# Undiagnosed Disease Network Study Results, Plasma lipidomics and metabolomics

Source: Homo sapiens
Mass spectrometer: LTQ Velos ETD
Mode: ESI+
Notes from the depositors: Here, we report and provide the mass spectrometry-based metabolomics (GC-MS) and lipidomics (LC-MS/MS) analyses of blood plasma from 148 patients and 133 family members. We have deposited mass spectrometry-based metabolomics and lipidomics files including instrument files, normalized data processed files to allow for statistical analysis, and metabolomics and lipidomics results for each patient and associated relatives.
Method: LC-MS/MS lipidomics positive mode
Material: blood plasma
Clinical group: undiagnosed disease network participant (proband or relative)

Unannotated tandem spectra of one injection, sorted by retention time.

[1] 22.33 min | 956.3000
```
313.0941=0.04
311.0976=0.04
240.0764=0.08
239.0755=0.50
238.0795=0.44
237.0791=1.00
223.0635=0.04
207.0685=0.03
163.0602=0.06
```

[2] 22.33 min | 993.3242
```
904.9737=1.00
830.9567=0.25
816.9131=0.20
757.0372=0.05
742.9237=0.05
683.0001=0.04
609.0774=0.05
221.1037=0.03
```

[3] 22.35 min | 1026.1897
```
743.9705=0.25
729.9226=1.00
728.9204=0.48
669.9563=0.13
655.9019=0.24
654.9022=0.18
595.9374=0.43
594.9346=0.32
535.9709=0.21
534.9692=0.27
461.9504=0.21
460.9514=0.22
401.9836=0.13
400.9831=0.23
341.0168=0.13
299.0610=0.10
281.0514=0.23
239.0959=0.11
225.0421=0.18
221.0840=0.59
149.0446=0.74
147.0658=0.36
```

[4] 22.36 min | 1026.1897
```
1009.9153=0.14
993.9301=1.00
905.9232=0.28
904.9991=0.05
```

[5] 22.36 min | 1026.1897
```
816.9921=0.07
742.9732=0.22
728.9218=1.00
668.9545=0.16
654.9035=0.30
608.9897=0.15
594.9373=0.50
534.9701=0.37
475.0030=0.09
460.9505=0.31
400.9846=0.30
344.9780=0.07
341.0179=0.18
326.9654=0.08
299.0616=0.10
281.0506=0.21
239.0953=0.12
225.0427=0.18
221.0842=0.56
207.0320=0.09
149.0448=0.58
147.0653=0.25
```

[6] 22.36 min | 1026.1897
```
1009.1088=0.13
993.1005=1.00
992.4802=0.17
904.9972=0.38
830.9304=0.04
```

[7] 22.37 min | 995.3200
```
942.2726=0.03
908.0005=0.07
906.9145=1.00
905.4405=0.08
891.2272=0.03
833.1041=0.24
832.3580=0.13
819.0218=0.24
773.2265=0.07
759.0751=0.04
744.9545=0.04
739.7882=0.03
685.1881=0.05
624.9543=0.05
611.1117=0.08
566.8635=0.04
221.1927=0.07
```

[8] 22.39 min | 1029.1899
```
1012.0683=0.13
996.0692=1.00
995.0811=0.12
908.0228=0.28
907.0766=0.08
```

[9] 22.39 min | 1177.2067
```
1160.9531=0.30
1144.9053=0.16
1143.0387=1.00
1142.2701=0.13
1128.9287=0.47
1071.1104=0.03
1054.9679=0.22
1040.9414=0.39
1039.9827=0.06
1038.8380=0.04
966.9819=0.13
966.0931=0.07
964.9545=0.03
952.9256=0.05
907.2122=0.03
819.0285=0.04
```

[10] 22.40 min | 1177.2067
```
1160.0576=0.29
1158.9158=0.07
1144.0380=0.11
1142.5957=0.03
1141.9620=1.00
1128.0912=0.41
1127.4467=0.05
1053.9355=0.20
1040.1030=0.35
1039.1331=0.10
965.8568=0.12
951.8917=0.09
817.9047=0.04
```

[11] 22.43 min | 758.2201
```
475.0037=0.06
429.0888=0.16
415.0368=0.49
400.9845=0.05
359.0286=0.33
355.0698=0.40
344.9763=0.10
342.0182=0.05
341.0178=0.71
326.9657=0.12
299.0616=0.46
285.0096=0.08
282.0514=0.05
281.0512=1.00
266.9990=0.08
239.0951=0.09
225.0429=0.20
221.0844=0.46
207.0324=0.12
184.0734=0.05
149.0449=0.44
147.0657=0.25
```

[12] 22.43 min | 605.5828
```
588.4417=1.00
570.4991=0.95
569.6232=0.09
346.3059=0.83
345.2821=0.03
300.1052=0.04
299.1968=0.98
```

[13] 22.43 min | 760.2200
```
417.0343=0.43
416.0372=0.21
415.0361=0.33
361.0257=0.24
359.0283=0.28
357.0675=0.27
356.0703=0.16
355.0696=0.32
343.0153=0.47
342.0181=0.32
341.0175=0.57
301.0589=0.22
300.0618=0.18
299.0613=0.46
283.0481=0.47
282.0514=0.39
281.0510=1.00
225.0428=0.24
221.0842=0.51
184.0732=0.15
149.0447=0.63
147.0655=0.35
```

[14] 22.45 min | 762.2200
```
419.0320=0.29
418.0337=0.27
417.0339=0.53
361.0256=0.38
357.0673=0.41
344.0158=0.26
343.0150=0.72
342.0173=0.37
341.0172=0.36
301.0582=0.44
300.0618=0.25
299.0610=0.34
284.0486=0.25
283.0479=1.00
282.0513=0.60
281.0507=0.86
223.0800=0.29
221.0840=0.54
184.0730=0.54
151.0413=0.28
149.0446=0.80
147.0653=0.45
```

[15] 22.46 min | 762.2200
```
638.6442=0.12
507.0587=0.73
506.0684=0.58
505.0677=0.77
504.1373=0.23
503.0192=0.14
433.0457=0.33
432.0727=0.32
431.0443=0.51
430.0683=0.22
429.0263=0.13
357.0568=0.14
342.9819=0.18
342.0105=0.10
301.0954=0.14
298.9953=0.10
285.0050=0.17
284.0242=0.27
283.0398=1.00
282.0342=0.48
281.0244=0.64
184.1022=0.11
```

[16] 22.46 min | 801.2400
```
782.6587=0.14
185.0056=0.15
183.9973=1.00
```

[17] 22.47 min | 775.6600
```
757.6694=0.12
756.6047=0.05
186.0717=0.07
185.0029=0.26
184.0197=1.00
```

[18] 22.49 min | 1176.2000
```
1159.1606=0.19
1157.9823=0.04
1143.0193=0.14
1141.7372=0.04
1141.0033=0.89
1126.9659=0.80
1069.0398=0.11
1053.7655=0.04
1052.9652=0.22
1038.9377=1.00
965.0192=0.24
950.9297=0.23
904.9810=0.04
876.9572=0.04
862.8347=0.04
817.0038=0.08
743.0381=0.04
669.0272=0.03
```

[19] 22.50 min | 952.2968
```
903.1537=1.00
902.1476=0.11
681.0734=0.07
607.0999=0.03
237.0180=0.21
```

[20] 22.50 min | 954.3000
```
311.0970=0.05
239.0758=0.20
238.0795=0.24
237.0791=1.00
223.0628=0.04
207.0684=0.03
163.0597=0.04
```

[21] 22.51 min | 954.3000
```
905.1604=1.00
904.4536=0.22
683.1965=0.08
239.0251=0.05
238.0139=0.06
236.9739=0.16
```

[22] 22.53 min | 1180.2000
```
1163.1476=0.12
1147.1395=0.07
1146.5240=0.11
1145.2087=0.94
1144.5818=0.28
1130.9609=0.80
1073.4086=0.08
1072.4331=0.06
1057.1692=0.14
1055.2018=0.07
1043.0718=1.00
1042.1365=0.20
1041.1484=0.12
969.0770=0.17
968.1262=0.08
954.9052=0.18
954.0249=0.05
895.3520=0.07
885.1317=0.06
880.9862=0.11
793.3009=0.14
489.3336=0.05
```

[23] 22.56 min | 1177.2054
```
1161.0536=0.07
1145.1903=0.23
1143.0829=1.00
1129.1505=0.56
1128.4951=0.20
1070.8796=0.18
1055.1576=0.20
1053.2969=0.07
1041.0677=0.61
1040.1874=0.33
967.0159=0.22
953.0345=0.24
952.0590=0.04
951.0253=0.05
807.9734=0.05
804.9250=0.09
697.2806=0.03
684.5071=0.04
249.0890=0.04
```

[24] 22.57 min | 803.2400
```
759.5295=0.06
661.5528=0.04
491.2531=0.03
186.0773=0.10
185.0766=0.16
184.0730=1.00
164.0081=0.07
124.9996=0.04
120.9659=0.06
```

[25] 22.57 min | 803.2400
```
785.6769=0.09
784.7700=0.11
760.5309=0.46
759.5309=0.96
680.5269=0.04
679.5127=0.09
662.6564=0.06
661.6087=0.12
509.2924=0.05
491.2198=0.04
414.3429=0.11
186.0114=0.10
185.0139=0.19
184.0529=1.00
```

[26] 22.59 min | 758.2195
```
503.1080=0.03
475.0022=0.05
429.0883=0.14
415.0362=0.47
400.9837=0.06
359.0280=0.36
355.0693=0.43
344.9760=0.10
341.0173=0.70
326.9649=0.12
299.0611=0.46
295.1020=0.03
285.0090=0.08
281.0508=1.00
266.9991=0.08
239.0948=0.10
225.0426=0.18
223.0626=0.04
221.0841=0.45
207.0319=0.13
149.0446=0.42
147.0654=0.23
```

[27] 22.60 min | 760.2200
```
417.0340=0.45
416.0369=0.21
415.0356=0.28
361.0258=0.22
359.0278=0.27
357.0674=0.25
356.0704=0.18
355.0689=0.32
343.0147=0.52
342.0175=0.27
341.0171=0.52
301.0578=0.24
300.0611=0.18
299.0610=0.44
283.0479=0.48
282.0507=0.36
281.0505=1.00
225.0425=0.25
221.0839=0.59
184.0728=0.24
149.0446=0.71
147.0653=0.32
```

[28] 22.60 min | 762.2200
```
638.5838=1.00
418.0354=0.17
417.0340=0.28
361.0255=0.23
357.0677=0.29
345.0131=0.15
344.0150=0.18
343.0148=0.49
342.0166=0.15
341.0179=0.24
301.0589=0.22
299.0612=0.22
283.0479=0.58
282.0512=0.29
281.0504=0.44
223.0802=0.18
222.0845=0.15
221.0842=0.29
184.0728=0.42
151.0411=0.16
149.0445=0.43
147.0652=0.28
```

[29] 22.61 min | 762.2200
```
638.5732=1.00
507.1534=0.34
506.1484=0.22
505.0623=0.36
504.1231=0.09
433.1471=0.15
432.0666=0.10
431.0959=0.22
430.1996=0.08
417.1224=0.06
359.0333=0.05
357.2051=0.08
343.0769=0.12
342.1559=0.06
301.2748=0.05
300.1918=0.05
285.1829=0.10
284.1544=0.12
283.0964=0.40
282.1733=0.23
281.0538=0.32
184.1003=0.06
```

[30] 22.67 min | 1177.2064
```
1159.9825=0.81
1158.2499=0.12
1144.6830=0.07
1143.8674=0.44
1142.1324=0.96
1140.2344=0.05
1128.9742=0.04
1128.0106=1.00
1070.0730=0.39
1054.1371=0.20
1040.0862=0.40
1038.9910=0.06
965.9004=0.16
952.1104=0.39
950.9225=0.04
878.0515=0.07
877.0623=0.04
816.9671=0.04
742.9102=0.06
```
